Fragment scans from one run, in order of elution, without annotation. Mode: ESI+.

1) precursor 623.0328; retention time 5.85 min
mz[248.9799]=37, mz[287.9452]=55, mz[289.9421]=58, mz[290.9272]=69, mz[291.9382]=51, mz[311.9467]=49, mz[329.9563]=42, mz[331.9529]=145, mz[349.9643]=35, mz[351.9611]=101, mz[352.9451]=36, mz[353.9547]=33, mz[371.9688]=33, mz[373.9614]=34, mz[393.9711]=236, mz[395.9720]=34, mz[411.9808]=44, mz[413.9767]=166, mz[415.9712]=194, mz[455.9856]=215, mz[457.9854]=61, mz[475.9935]=238, mz[477.9896]=397, mz[478.9901]=49, mz[540.0054]=949, mz[541.0096]=111, mz[558.0170]=328, mz[559.0175]=62, mz[623.0322]=999

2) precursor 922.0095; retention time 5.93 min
mz[138.0490]=45, mz[186.0809]=56, mz[204.0830]=73, mz[217.0818]=36, mz[217.1175]=40, mz[229.1367]=38, mz[229.1557]=56, mz[231.1618]=63, mz[245.1068]=50, mz[259.0925]=38, mz[262.1034]=30, mz[274.0894]=123, mz[292.1033]=72, mz[293.1129]=36, mz[312.1467]=40, mz[360.1357]=30, mz[360.1900]=62, mz[366.1294]=47, mz[381.1776]=31, mz[466.2990]=62, mz[495.1905]=38, mz[528.2789]=44, mz[674.3174]=38, mz[678.2634]=42, mz[680.2296]=30, mz[730.2933]=32, mz[786.5585]=35, mz[824.7974]=28, mz[871.3564]=33, mz[922.0132]=999

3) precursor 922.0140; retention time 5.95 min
mz[138.0534]=56, mz[141.0633]=51, mz[168.0650]=88, mz[179.0267]=47, mz[186.0706]=51, mz[204.0943]=75, mz[211.0937]=48, mz[212.1029]=83, mz[213.0819]=50, mz[215.1368]=78, mz[217.1201]=75, mz[229.1577]=69, mz[230.1090]=127, mz[244.1311]=65, mz[245.1112]=178, mz[274.1005]=172, mz[284.1349]=65, mz[292.0980]=58, mz[293.1070]=62, mz[302.1505]=46, mz[365.2112]=84, mz[370.1830]=49, mz[372.2096]=46, mz[388.1615]=56, mz[440.2441]=74, mz[488.2831]=68, mz[528.2836]=71, mz[598.1935]=58, mz[620.3434]=52, mz[625.1885]=47, mz[664.3081]=56, mz[681.7607]=51, mz[768.4741]=73, mz[792.3344]=49, mz[857.8060]=47, mz[922.0107]=999

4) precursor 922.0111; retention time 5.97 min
mz[127.0559]=35, mz[129.1024]=90, mz[186.0760]=58, mz[186.1297]=45, mz[195.0473]=38, mz[205.0904]=48, mz[215.0524]=56, mz[229.1496]=66, mz[230.1157]=57, mz[240.0982]=34, mz[244.1299]=56, mz[245.0549]=34, mz[255.1578]=34, mz[260.1246]=36, mz[261.1502]=34, mz[274.0971]=108, mz[275.1002]=35, mz[292.1117]=40, mz[293.1096]=36, mz[325.1404]=33, mz[329.1782]=36, mz[365.1750]=40, mz[380.1787]=39, mz[397.2140]=41, mz[454.1758]=35, mz[455.2605]=36, mz[506.3004]=68, mz[528.2743]=49, mz[556.1213]=34, mz[570.1712]=33, mz[641.2058]=36, mz[655.6833]=38, mz[745.4451]=36, mz[844.3285]=33, mz[851.3988]=35, mz[922.0139]=999

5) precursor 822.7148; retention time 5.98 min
mz[121.0350]=88, mz[126.0576]=95, mz[167.0344]=265, mz[179.0282]=68, mz[184.0631]=97, mz[186.0744]=193, mz[196.0542]=71, mz[197.0457]=168, mz[204.0848]=236, mz[213.1199]=99, mz[215.0576]=101, mz[216.1015]=75, mz[218.1274]=58, mz[229.1530]=182, mz[230.1092]=81, mz[232.0775]=76, mz[234.1050]=72, mz[244.1304]=108, mz[256.0890]=76, mz[274.0901]=999, mz[275.0894]=64, mz[286.1791]=64, mz[292.1028]=411, mz[314.0794]=71, mz[344.1944]=64, mz[360.1926]=65, mz[366.1365]=118, mz[383.2276]=427, mz[384.2366]=67, mz[528.2412]=75, mz[528.2860]=77, mz[627.3333]=143, mz[629.3236]=64, mz[728.3957]=142, mz[790.4366]=85, mz[791.4112]=64

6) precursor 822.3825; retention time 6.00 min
mz[126.0534]=51, mz[138.0564]=72, mz[144.0649]=72, mz[167.0306]=186, mz[168.0685]=61, mz[186.0773]=126, mz[195.0736]=59, mz[197.0437]=113, mz[204.0859]=215, mz[214.0763]=67, mz[215.0533]=64, mz[215.1408]=59, mz[217.1175]=88, mz[229.0912]=60, mz[229.1559]=270, mz[244.1275]=66, mz[245.1281]=73, mz[256.0814]=78, mz[274.0905]=999, mz[275.0928]=167, mz[284.1377]=64, mz[292.1006]=446, mz[383.2307]=383, mz[384.2222]=59, mz[466.3015]=68, mz[495.1870]=54, mz[504.2368]=59, mz[526.2138]=75, mz[528.2714]=77, mz[544.2577]=54, mz[627.3487]=101, mz[628.3568]=60, mz[629.3315]=92, mz[728.3997]=68, mz[790.4190]=82, mz[791.4235]=84

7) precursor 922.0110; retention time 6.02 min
mz[147.0751]=40, mz[179.0338]=32, mz[183.1514]=33, mz[184.1076]=40, mz[186.1242]=37, mz[204.0863]=111, mz[214.1191]=58, mz[229.1194]=41, mz[229.1542]=66, mz[230.1172]=53, mz[244.1260]=56, mz[245.1079]=56, mz[270.1116]=40, mz[274.0896]=164, mz[277.1114]=33, mz[279.1073]=42, mz[292.0991]=91, mz[309.1517]=47, mz[315.1715]=34, mz[317.1524]=34, mz[333.1426]=34, mz[366.1306]=49, mz[429.2137]=38, mz[439.2290]=32, mz[455.8472]=36, mz[466.2912]=37, mz[488.2703]=49, mz[506.2886]=47, mz[528.2091]=68, mz[530.3271]=33, mz[737.1558]=34, mz[762.2614]=33, mz[922.0118]=999

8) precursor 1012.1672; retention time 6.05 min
mz[121.0295]=67, mz[167.0313]=114, mz[186.0854]=83, mz[187.0721]=77, mz[196.0555]=68, mz[197.0482]=66, mz[204.0841]=437, mz[206.0907]=78, mz[229.1508]=136, mz[230.1119]=115, mz[244.1272]=63, mz[245.1143]=679, mz[246.1159]=67, mz[256.0944]=108, mz[260.1252]=79, mz[274.0917]=999, mz[275.0974]=124, mz[292.1027]=477, mz[314.1494]=101, mz[344.1776]=101, mz[362.2090]=59, mz[366.1340]=286, mz[405.1551]=63, mz[428.2087]=104, mz[434.1684]=69, mz[466.2915]=99, mz[495.1881]=157, mz[497.1812]=64, mz[528.2798]=305, mz[529.2689]=123, mz[568.2881]=75, mz[583.3235]=112, mz[584.3190]=84, mz[827.4117]=58, mz[827.4587]=88, mz[967.4200]=58

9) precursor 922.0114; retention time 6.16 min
mz[97.0277]=34, mz[120.0810]=49, mz[134.0970]=35, mz[144.0634]=37, mz[171.0749]=61, mz[188.1027]=37, mz[204.0870]=35, mz[226.1145]=36, mz[227.1033]=40, mz[229.1508]=63, mz[230.1156]=121, mz[230.1591]=35, mz[231.1218]=39, mz[245.1137]=38, mz[274.0933]=81, mz[275.0862]=49, mz[284.1240]=52, mz[292.1019]=42, mz[314.0930]=42, mz[316.1564]=45, mz[322.1534]=34, mz[366.1307]=39, mz[373.0923]=35, mz[432.2414]=34, mz[486.7809]=36, mz[488.2789]=54, mz[496.2757]=39, mz[528.2750]=120, mz[530.0839]=39, mz[638.3378]=43, mz[726.6597]=36, mz[797.8279]=37, mz[858.8027]=54, mz[888.5463]=37, mz[896.4028]=46, mz[922.0123]=999

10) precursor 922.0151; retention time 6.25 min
mz[102.0568]=32, mz[116.0701]=38, mz[133.0650]=33, mz[165.1037]=29, mz[167.0314]=31, mz[180.0412]=32, mz[186.0796]=79, mz[197.0464]=42, mz[204.0855]=97, mz[215.1475]=69, mz[229.1553]=47, mz[230.1118]=114, mz[244.1225]=48, mz[268.1265]=35, mz[274.0896]=179, mz[275.0928]=37, mz[292.0981]=58, mz[297.2066]=35, mz[329.1869]=47, mz[330.1729]=36, mz[344.1764]=45, mz[359.2335]=37, mz[366.1432]=40, mz[449.1176]=29, mz[496.2747]=33, mz[521.0979]=32, mz[528.2691]=93, mz[693.2844]=31, mz[779.4459]=38, mz[821.9836]=47, mz[843.7358]=30, mz[847.3295]=31, mz[849.3412]=32, mz[895.4091]=35, mz[915.8489]=34, mz[922.0136]=999

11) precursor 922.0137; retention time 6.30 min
mz[133.0971]=45, mz[143.0816]=48, mz[147.0787]=49, mz[186.0788]=76, mz[187.1027]=46, mz[212.0952]=49, mz[213.0891]=45, mz[213.1584]=50, mz[229.1508]=108, mz[233.1067]=41, mz[235.1086]=39, mz[244.1461]=49, mz[274.0922]=50, mz[280.1612]=41, mz[292.1038]=137, mz[298.2271]=41, mz[306.1712]=46, mz[342.1306]=53, mz[344.1833]=50, mz[359.1985]=44, mz[377.1447]=42, mz[453.9489]=43, mz[510.2323]=40, mz[528.2707]=197, mz[529.2755]=89, mz[695.3557]=42, mz[731.2119]=52, mz[805.2225]=41, mz[849.8951]=39, mz[922.0126]=999

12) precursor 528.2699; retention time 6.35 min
mz[109.1019]=27, mz[110.0665]=30, mz[116.0689]=26, mz[120.0828]=36, mz[155.0783]=27, mz[185.0925]=24, mz[203.1187]=24, mz[229.0523]=25, mz[263.0819]=24, mz[337.1361]=31, mz[513.2277]=24, mz[528.2723]=999

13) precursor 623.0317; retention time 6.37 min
mz[125.9922]=37, mz[269.9373]=35, mz[287.9480]=46, mz[289.9427]=96, mz[290.9275]=67, mz[291.9360]=46, mz[309.9507]=31, mz[311.9519]=32, mz[331.9521]=89, mz[333.9476]=52, mz[349.9642]=36, mz[351.9610]=77, mz[353.9556]=47, mz[373.9650]=35, mz[393.9701]=236, mz[395.9635]=48, mz[413.9767]=163, mz[415.9719]=131, mz[455.9866]=181, mz[457.9843]=56, mz[475.9936]=219, mz[477.9888]=404, mz[478.9760]=48, mz[540.0058]=999, mz[541.0085]=128, mz[542.0068]=31, mz[558.0162]=317, mz[559.0187]=49, mz[623.0322]=869

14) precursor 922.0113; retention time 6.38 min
mz[110.0750]=40, mz[114.0633]=52, mz[120.0795]=80, mz[153.0714]=54, mz[155.0808]=63, mz[171.0760]=122, mz[186.0713]=54, mz[204.0963]=51, mz[215.1368]=71, mz[229.1532]=198, mz[230.1063]=42, mz[230.1520]=41, mz[244.0971]=46, mz[244.1249]=42, mz[245.1178]=43, mz[274.0905]=61, mz[284.1237]=51, mz[292.1046]=55, mz[344.1800]=40, mz[417.1773]=43, mz[425.1938]=47, mz[470.2053]=43, mz[495.1214]=42, mz[510.2716]=43, mz[522.2305]=49, mz[528.2713]=182, mz[560.1654]=48, mz[583.3329]=78, mz[585.3361]=44, mz[641.1824]=49, mz[712.1989]=40, mz[783.3705]=42, mz[809.7212]=58, mz[817.4061]=42, mz[911.8620]=43, mz[922.0137]=999

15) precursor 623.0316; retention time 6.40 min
mz[125.9895]=37, mz[246.9194]=35, mz[269.9377]=37, mz[274.9322]=35, mz[287.9446]=50, mz[289.9405]=74, mz[290.9277]=52, mz[291.9371]=51, mz[311.9504]=62, mz[329.9580]=43, mz[331.9544]=152, mz[333.9486]=36, mz[351.9578]=94, mz[353.9553]=52, mz[373.9627]=38, mz[391.9754]=34, mz[393.9706]=195, mz[395.9713]=43, mz[413.9782]=159, mz[415.9706]=152, mz[455.9876]=208, mz[457.9836]=78, mz[475.9930]=200, mz[477.9896]=337, mz[478.9912]=36, mz[494.0040]=36, mz[540.0054]=965, mz[541.0065]=130, mz[558.0143]=284, mz[559.0187]=43, mz[623.0303]=999

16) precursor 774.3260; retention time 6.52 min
mz[101.0680]=62, mz[127.0890]=60, mz[151.0959]=62, mz[155.0828]=137, mz[157.0994]=51, mz[171.1159]=51, mz[183.1136]=77, mz[187.1337]=53, mz[194.1244]=51, mz[197.0426]=111, mz[214.1497]=69, mz[215.0544]=59, mz[215.1378]=70, mz[217.0863]=70, mz[223.0877]=53, mz[223.1057]=110, mz[226.0379]=60, mz[227.0647]=90, mz[229.1585]=74, mz[230.1055]=132, mz[233.1288]=50, mz[244.1206]=58, mz[263.1105]=60, mz[274.0930]=82, mz[274.1518]=69, mz[316.1227]=59, mz[320.1588]=999, mz[321.1612]=256, mz[409.1977]=55, mz[455.1796]=88, mz[488.2649]=59, mz[528.2746]=150, mz[583.3000]=51, mz[587.3926]=65, mz[604.2317]=53, mz[731.3054]=56

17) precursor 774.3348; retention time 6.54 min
mz[107.0871]=36, mz[155.0844]=169, mz[159.0894]=37, mz[167.0347]=44, mz[175.0875]=35, mz[189.0892]=36, mz[197.0558]=36, mz[229.1507]=58, mz[230.1103]=57, mz[231.1028]=49, mz[244.1319]=69, mz[245.1132]=43, mz[251.1668]=38, mz[259.1442]=39, mz[266.1429]=35, mz[274.0884]=52, mz[274.1550]=48, mz[275.1024]=35, mz[302.1577]=48, mz[303.1326]=49, mz[314.1607]=46, mz[320.1570]=999, mz[321.1571]=138, mz[342.0779]=57, mz[344.1821]=56, mz[374.1586]=44, mz[384.0800]=45, mz[410.1534]=35, mz[455.1738]=84, mz[461.2338]=38, mz[528.2703]=65, mz[529.2706]=82, mz[558.2559]=42, mz[587.3276]=36, mz[733.3782]=46, mz[750.0273]=35

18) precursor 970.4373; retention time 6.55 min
mz[103.0102]=69, mz[126.0223]=52, mz[126.0527]=48, mz[199.0745]=99, mz[217.1152]=97, mz[229.1482]=69, mz[233.1494]=76, mz[244.1282]=101, mz[245.1113]=56, mz[284.1210]=80, mz[302.1472]=83, mz[344.1830]=95, mz[356.1062]=50, mz[370.2011]=55, mz[415.1363]=56, mz[428.2101]=55, mz[440.2627]=53, mz[455.2204]=56, mz[455.2681]=75, mz[465.2310]=48, mz[466.2989]=999, mz[467.2960]=224, mz[468.2999]=184, mz[469.3007]=54, mz[497.2657]=60, mz[498.4814]=50, mz[528.2277]=71, mz[528.2747]=219, mz[529.2748]=93, mz[627.3559]=49, mz[639.3622]=48, mz[642.2110]=56, mz[668.3013]=49, mz[676.2073]=48, mz[721.2310]=48, mz[866.3710]=48

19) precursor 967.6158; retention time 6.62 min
mz[144.0818]=44, mz[159.0938]=57, mz[160.0360]=50, mz[204.0854]=50, mz[213.0807]=69, mz[227.1008]=54, mz[229.1545]=107, mz[230.1136]=86, mz[233.1464]=70, mz[244.1355]=81, mz[249.1468]=54, mz[292.1019]=47, mz[302.1334]=50, mz[318.3931]=48, mz[323.2752]=148, mz[341.1770]=46, mz[341.2812]=238, mz[454.1780]=44, mz[466.2949]=999, mz[467.3011]=386, mz[468.2968]=110, mz[485.3100]=56, mz[490.1689]=46, mz[528.2671]=207, mz[530.2858]=47, mz[559.2416]=45, mz[564.2641]=47, mz[567.2331]=43, mz[653.2013]=44, mz[709.3854]=55, mz[716.7848]=43, mz[739.2886]=44, mz[795.1215]=46, mz[854.3446]=47

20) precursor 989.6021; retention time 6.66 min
mz[130.0505]=63, mz[144.0682]=69, mz[147.9998]=114, mz[169.1294]=90, mz[197.1259]=62, mz[198.1313]=57, mz[214.1224]=61, mz[230.1144]=124, mz[245.1122]=136, mz[274.0906]=95, mz[275.0643]=54, mz[302.1397]=58, mz[312.1538]=71, mz[369.2038]=59, mz[386.2005]=63, mz[480.2386]=63, mz[488.2812]=574, mz[489.2883]=196, mz[506.2891]=999, mz[507.3016]=129, mz[508.1410]=64, mz[508.2849]=67, mz[528.2740]=246, mz[528.3987]=57, mz[529.2793]=63, mz[569.1346]=54, mz[583.3228]=55, mz[668.2635]=63, mz[693.2345]=62, mz[729.2805]=55, mz[798.1689]=57, mz[855.4994]=61

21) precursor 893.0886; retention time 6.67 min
mz[179.0324]=79, mz[186.0751]=145, mz[197.0499]=124, mz[204.0843]=177, mz[212.1034]=69, mz[229.1537]=99, mz[230.1110]=600, mz[231.1108]=116, mz[244.1273]=174, mz[245.1145]=81, mz[274.0911]=999, mz[276.1078]=102, mz[285.1260]=73, mz[292.1019]=387, mz[293.1060]=90, mz[313.1229]=86, mz[353.1491]=62, mz[369.1506]=112, mz[383.2298]=66, mz[440.2497]=67, mz[441.2591]=84, mz[466.2954]=92, mz[489.2497]=62, mz[495.1761]=62, mz[528.2740]=222, mz[529.2874]=78, mz[530.3017]=71, mz[583.3284]=96, mz[594.3160]=122, mz[711.3581]=74, mz[728.2806]=65, mz[728.3859]=140, mz[729.3998]=63, mz[772.3981]=76, mz[828.2233]=66, mz[891.4658]=66

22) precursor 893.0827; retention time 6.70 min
mz[138.0552]=96, mz[167.0333]=126, mz[179.0344]=169, mz[186.0742]=260, mz[204.0406]=69, mz[204.0877]=429, mz[205.0895]=80, mz[213.0732]=86, mz[214.0709]=92, mz[229.1553]=132, mz[230.1136]=897, mz[244.1307]=93, mz[245.1172]=95, mz[256.0821]=146, mz[274.0925]=999, mz[275.1008]=96, mz[292.1003]=311, mz[326.2060]=84, mz[337.2293]=79, mz[342.1777]=64, mz[344.1799]=176, mz[360.1836]=66, mz[397.1990]=66, mz[440.2438]=70, mz[467.2989]=94, mz[495.1815]=64, mz[528.2776]=273, mz[529.2797]=98, mz[530.2875]=78, mz[558.2465]=105, mz[594.3175]=171, mz[595.3410]=145, mz[610.3414]=78, mz[657.1591]=70, mz[838.4490]=147, mz[839.4453]=80

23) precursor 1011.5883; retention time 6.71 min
mz[138.0549]=57, mz[179.0303]=67, mz[185.1262]=42, mz[186.0750]=146, mz[186.1227]=52, mz[197.1258]=51, mz[204.0874]=91, mz[215.1394]=67, mz[229.1585]=80, mz[230.1145]=83, mz[232.0810]=43, mz[244.1324]=47, mz[245.0885]=90, mz[245.1119]=145, mz[246.1146]=43, mz[274.0961]=102, mz[275.0974]=73, mz[286.1259]=41, mz[292.1052]=90, mz[348.1491]=41, mz[365.1840]=44, mz[440.2666]=51, mz[441.2477]=42, mz[466.2911]=47, mz[483.1997]=46, mz[506.2961]=47, mz[528.2703]=999, mz[529.2742]=214, mz[530.2818]=87, mz[564.1546]=40, mz[583.3427]=49, mz[584.3317]=57, mz[672.3273]=46, mz[702.7645]=46, mz[828.3550]=41, mz[1009.3174]=42

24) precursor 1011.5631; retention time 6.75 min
mz[139.0464]=52, mz[167.0801]=52, mz[173.0390]=56, mz[184.0792]=61, mz[197.0419]=56, mz[204.0879]=110, mz[212.0973]=68, mz[229.1555]=107, mz[230.1117]=61, mz[244.1311]=135, mz[245.1143]=127, mz[246.1127]=63, mz[263.1132]=54, mz[274.0945]=147, mz[278.1610]=54, mz[292.1057]=60, mz[353.1302]=58, mz[356.1187]=55, mz[359.1208]=64, mz[409.2453]=63, mz[440.2466]=63, mz[466.3062]=106, mz[488.2720]=86, mz[490.2809]=57, mz[528.2722]=999, mz[529.2781]=279, mz[530.2772]=159, mz[572.3253]=54, mz[583.3314]=68, mz[584.3258]=73, mz[594.3203]=64, mz[765.6395]=54, mz[807.7531]=63, mz[827.8125]=54, mz[842.7679]=63, mz[864.6686]=54

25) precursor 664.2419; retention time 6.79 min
mz[120.0835]=104, mz[134.0457]=61, mz[134.0726]=49, mz[147.0757]=65, mz[155.0814]=47, mz[165.0654]=54, mz[167.0871]=52, mz[169.0976]=48, mz[170.0671]=53, mz[200.0511]=52, mz[215.0819]=48, mz[217.0855]=61, mz[225.1265]=91, mz[229.1543]=145, mz[235.1082]=75, mz[244.1256]=95, mz[245.1143]=65, mz[271.1711]=58, mz[369.2250]=75, mz[387.1682]=51, mz[393.9671]=58, mz[488.2798]=63, mz[491.2759]=51, mz[528.2794]=241, mz[529.2762]=219, mz[530.2750]=63, mz[540.0057]=90, mz[570.2903]=48, mz[622.0268]=999, mz[623.0118]=75

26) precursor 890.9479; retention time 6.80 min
mz[109.0341]=31, mz[126.0531]=58, mz[166.0488]=36, mz[167.0349]=57, mz[178.0519]=42, mz[183.1192]=35, mz[186.0742]=110, mz[197.0434]=78, mz[204.0868]=249, mz[214.0754]=35, mz[215.1383]=40, mz[229.1513]=75, mz[230.1136]=349, mz[231.1209]=36, mz[232.1186]=57, mz[244.1268]=33, mz[245.1044]=31, mz[274.0909]=999, mz[275.0979]=94, mz[292.1042]=310, mz[331.1612]=32, mz[340.1666]=33, mz[344.1808]=156, mz[365.1928]=36, mz[365.2212]=39, mz[440.2532]=41, mz[454.1725]=35, mz[495.1729]=69, mz[528.2738]=124, mz[529.2866]=69, mz[578.2899]=36, mz[583.3127]=32, mz[594.3318]=81, mz[595.3084]=46, mz[636.3177]=49, mz[728.3797]=31

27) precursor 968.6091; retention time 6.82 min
mz[120.0840]=34, mz[125.0233]=35, mz[167.0366]=45, mz[168.0571]=32, mz[203.1842]=45, mz[217.0844]=41, mz[227.0959]=45, mz[229.1534]=41, mz[253.1224]=48, mz[272.1540]=51, mz[284.1122]=38, mz[314.0855]=34, mz[316.1669]=34, mz[324.2835]=35, mz[330.1204]=38, mz[333.0938]=34, mz[336.1811]=36, mz[337.1540]=39, mz[340.1797]=34, mz[341.2832]=68, mz[342.2958]=68, mz[344.1788]=38, mz[356.1933]=55, mz[397.2201]=42, mz[464.2071]=34, mz[466.2225]=33, mz[466.2989]=999, mz[467.3029]=329, mz[468.2528]=47, mz[468.2975]=168, mz[484.3029]=42, mz[528.2688]=215, mz[529.2702]=35, mz[583.2983]=35, mz[605.1690]=34, mz[623.1102]=33

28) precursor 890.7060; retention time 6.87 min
mz[115.0836]=82, mz[155.0812]=85, mz[166.0850]=66, mz[167.0316]=64, mz[182.0517]=63, mz[186.0761]=120, mz[197.0452]=109, mz[204.0841]=438, mz[209.1123]=56, mz[215.0503]=127, mz[229.1546]=271, mz[230.1127]=598, mz[231.1243]=76, mz[244.1336]=57, mz[245.1071]=71, mz[271.1542]=57, mz[274.0904]=999, mz[275.0938]=192, mz[276.1049]=57, mz[292.1014]=414, mz[293.1018]=78, mz[332.1979]=72, mz[337.2234]=150, mz[344.1814]=212, mz[365.2154]=106, mz[366.1395]=142, mz[367.1454]=73, mz[428.1999]=67, mz[432.0768]=59, mz[495.1930]=160, mz[528.2752]=106, mz[529.2751]=55, mz[594.3173]=193, mz[711.3919]=61, mz[728.3931]=95, mz[838.4504]=90

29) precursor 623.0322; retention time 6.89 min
mz[125.9927]=42, mz[168.0017]=30, mz[204.9741]=33, mz[247.9325]=37, mz[248.9801]=37, mz[269.9376]=61, mz[287.9463]=66, mz[289.9429]=94, mz[290.9278]=44, mz[291.9372]=52, mz[292.9233]=38, mz[311.9474]=36, mz[329.9560]=47, mz[331.9537]=113, mz[333.9511]=40, mz[351.9597]=86, mz[352.9459]=40, mz[353.9557]=45, mz[373.9633]=54, mz[393.9681]=232, mz[395.9678]=45, mz[413.9764]=152, mz[415.9730]=138, mz[416.9618]=30, mz[455.9867]=192, mz[457.9833]=64, mz[475.9936]=227, mz[477.9895]=445, mz[478.9888]=52, mz[540.0067]=999, mz[541.0071]=135, mz[558.0168]=317, mz[559.0299]=35, mz[623.0319]=771

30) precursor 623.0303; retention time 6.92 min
mz[125.9892]=45, mz[269.9359]=44, mz[289.9399]=66, mz[290.9280]=44, mz[291.9412]=41, mz[311.9480]=35, mz[329.9590]=37, mz[331.9531]=112, mz[351.9577]=62, mz[353.9567]=48, mz[373.9629]=52, mz[391.9704]=35, mz[393.9700]=242, mz[395.9632]=50, mz[413.9744]=167, mz[415.9724]=170, mz[455.9862]=244, mz[457.9796]=47, mz[475.9918]=220, mz[477.9899]=373, mz[478.9931]=39, mz[540.0060]=955, mz[541.0085]=125, mz[558.0171]=292, mz[559.0259]=39, mz[623.0307]=999

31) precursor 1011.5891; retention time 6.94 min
mz[161.1400]=39, mz[204.0930]=59, mz[229.1471]=60, mz[230.1137]=48, mz[274.0916]=113, mz[344.1794]=77, mz[440.2461]=60, mz[451.2103]=62, mz[466.2939]=70, mz[510.0777]=41, mz[528.2021]=81, mz[528.2699]=999, mz[529.2829]=415, mz[530.2698]=190, mz[562.8511]=41, mz[583.3231]=79, mz[616.3840]=39, mz[697.7765]=46, mz[753.2208]=40, mz[760.7178]=45, mz[827.4474]=42, mz[905.3898]=46, mz[961.2525]=51, mz[973.4991]=39, mz[1011.5801]=104

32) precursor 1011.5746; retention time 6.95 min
mz[120.0719]=41, mz[138.0541]=42, mz[167.0307]=51, mz[168.0655]=37, mz[169.0977]=45, mz[198.0851]=37, mz[204.0832]=47, mz[229.1523]=37, mz[245.1118]=96, mz[254.0452]=38, mz[274.0871]=61, mz[275.0926]=42, mz[292.1036]=58, mz[299.2627]=37, mz[345.1304]=44, mz[360.1901]=47, mz[361.1888]=53, mz[433.1724]=39, mz[466.3025]=70, mz[528.2720]=999, mz[529.2753]=326, mz[530.2704]=139, mz[533.2404]=40, mz[582.0811]=41, mz[584.3061]=36, mz[713.2349]=37, mz[744.1475]=37, mz[756.2333]=49, mz[827.4311]=39, mz[994.3835]=37, mz[1001.4863]=42

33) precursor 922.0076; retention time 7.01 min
mz[120.0778]=53, mz[136.0741]=52, mz[155.0775]=53, mz[193.0034]=60, mz[204.0910]=63, mz[205.0833]=50, mz[213.1226]=51, mz[223.1048]=51, mz[227.1103]=110, mz[230.1131]=108, mz[230.1531]=79, mz[231.0521]=75, mz[243.1469]=58, mz[244.1330]=52, mz[245.1124]=85, mz[269.1140]=57, mz[274.0962]=61, mz[286.1654]=55, mz[296.1132]=65, mz[340.1681]=50, mz[356.1551]=50, mz[366.1337]=71, mz[441.2508]=62, mz[451.1667]=50, mz[488.2755]=79, mz[490.1658]=53, mz[528.2736]=255, mz[529.2826]=85, mz[602.3141]=52, mz[613.0124]=51, mz[638.3713]=53, mz[670.3392]=71, mz[765.2527]=64, mz[831.2438]=62, mz[855.3632]=56, mz[922.0189]=999

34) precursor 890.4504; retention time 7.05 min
mz[120.0805]=51, mz[126.0565]=57, mz[138.0590]=53, mz[167.0291]=48, mz[173.0928]=77, mz[186.0744]=117, mz[197.0478]=165, mz[204.0857]=521, mz[229.1559]=90, mz[230.1131]=643, mz[231.1091]=98, mz[238.0664]=64, mz[244.1341]=59, mz[245.1086]=65, mz[258.0883]=49, mz[274.0913]=999, mz[275.0943]=173, mz[276.0954]=68, mz[292.1054]=298, mz[337.2234]=78, mz[341.1804]=52, mz[344.1771]=262, mz[365.2168]=80, mz[366.1469]=61, mz[466.2935]=60, mz[528.2700]=258, mz[529.2803]=62, mz[530.2599]=52, mz[594.3299]=88, mz[595.3168]=87, mz[636.3520]=55, mz[657.2339]=47, mz[728.3849]=57, mz[772.3934]=63, mz[838.4448]=71, mz[875.4499]=48

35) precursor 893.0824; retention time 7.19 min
mz[110.0625]=52, mz[166.0480]=55, mz[167.0391]=49, mz[179.0308]=133, mz[186.0774]=103, mz[187.0719]=53, mz[197.0441]=109, mz[204.0873]=472, mz[214.0735]=67, mz[215.0536]=57, mz[229.1543]=89, mz[230.1129]=559, mz[245.1272]=98, mz[256.0792]=76, mz[274.0905]=999, mz[275.0966]=134, mz[292.1024]=463, mz[293.1004]=79, mz[337.2255]=77, mz[344.1732]=63, mz[345.1896]=92, mz[365.2198]=88, mz[366.1385]=111, mz[466.3047]=68, mz[528.2743]=190, mz[582.2025]=52, mz[583.3076]=49, mz[594.3201]=68, mz[600.2272]=53, mz[609.3391]=55, mz[629.3347]=57, mz[653.3582]=50, mz[728.3896]=80, mz[772.3944]=63, mz[838.4378]=85, mz[891.4633]=74

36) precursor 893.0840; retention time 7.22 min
mz[167.0353]=132, mz[186.0744]=75, mz[197.0436]=113, mz[199.1246]=41, mz[204.0837]=299, mz[205.0882]=41, mz[215.0529]=49, mz[230.1121]=331, mz[245.1208]=77, mz[256.0854]=43, mz[274.0913]=999, mz[275.0929]=129, mz[292.1012]=311, mz[293.1051]=46, mz[326.2069]=44, mz[344.1769]=177, mz[365.2189]=75, mz[366.1312]=45, mz[395.2595]=39, mz[466.3020]=50, mz[472.2497]=42, mz[488.2685]=50, mz[495.1867]=49, mz[528.2797]=153, mz[529.2628]=69, mz[564.2209]=40, mz[577.2875]=44, mz[583.3119]=39, mz[594.3066]=54, mz[595.3525]=42, mz[609.3379]=56, mz[653.3588]=42, mz[657.2518]=51, mz[710.3928]=39, mz[840.4630]=42, mz[891.4631]=92

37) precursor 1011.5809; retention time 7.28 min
mz[108.0127]=30, mz[119.0813]=26, mz[148.0018]=29, mz[153.1022]=25, mz[204.0868]=76, mz[211.1375]=24, mz[215.1384]=40, mz[244.1300]=23, mz[245.1234]=35, mz[246.1176]=23, mz[256.0807]=24, mz[274.0876]=88, mz[292.1010]=22, mz[330.2728]=28, mz[333.1811]=33, mz[360.1831]=23, mz[389.2787]=23, mz[466.2986]=31, mz[488.2805]=42, mz[506.2917]=59, mz[528.1940]=48, mz[528.2752]=999, mz[529.2114]=44, mz[529.2769]=306, mz[530.2761]=122, mz[531.2800]=39, mz[559.2570]=34, mz[568.1718]=25, mz[570.6646]=25, mz[638.3296]=28, mz[638.3888]=26, mz[730.8268]=22, mz[760.4282]=24, mz[839.3603]=24

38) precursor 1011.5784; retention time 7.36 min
mz[212.1074]=20, mz[213.1386]=25, mz[229.1559]=27, mz[230.1094]=28, mz[253.0065]=20, mz[274.0911]=24, mz[342.1832]=21, mz[344.1767]=29, mz[397.1989]=20, mz[468.3110]=26, mz[488.2667]=25, mz[506.2954]=40, mz[528.2704]=999, mz[529.2740]=238, mz[530.2748]=108, mz[972.5629]=22

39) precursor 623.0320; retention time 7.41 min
mz[204.9733]=40, mz[269.9356]=41, mz[289.9401]=80, mz[290.9267]=51, mz[291.9354]=41, mz[292.9202]=36, mz[311.9460]=36, mz[329.9576]=46, mz[331.9521]=121, mz[351.9577]=111, mz[353.9521]=50, mz[373.9663]=44, mz[393.9684]=251, mz[395.9637]=56, mz[413.9758]=137, mz[414.9678]=39, mz[415.9727]=122, mz[455.9852]=221, mz[457.9829]=68, mz[475.9930]=246, mz[477.0011]=41, mz[477.9889]=436, mz[478.9876]=44, mz[540.0051]=981, mz[541.0072]=142, mz[558.0149]=364, mz[559.0188]=39, mz[602.0265]=42, mz[623.0324]=999

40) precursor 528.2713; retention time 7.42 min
mz[110.0912]=12, mz[129.0598]=12, mz[177.1651]=13, mz[201.1214]=15, mz[251.0990]=18, mz[256.0137]=15, mz[277.0836]=12, mz[305.1437]=13, mz[307.1145]=12, mz[507.2545]=12, mz[528.2726]=999

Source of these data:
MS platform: maXis
Method: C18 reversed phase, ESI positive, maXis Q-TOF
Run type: blank
Project: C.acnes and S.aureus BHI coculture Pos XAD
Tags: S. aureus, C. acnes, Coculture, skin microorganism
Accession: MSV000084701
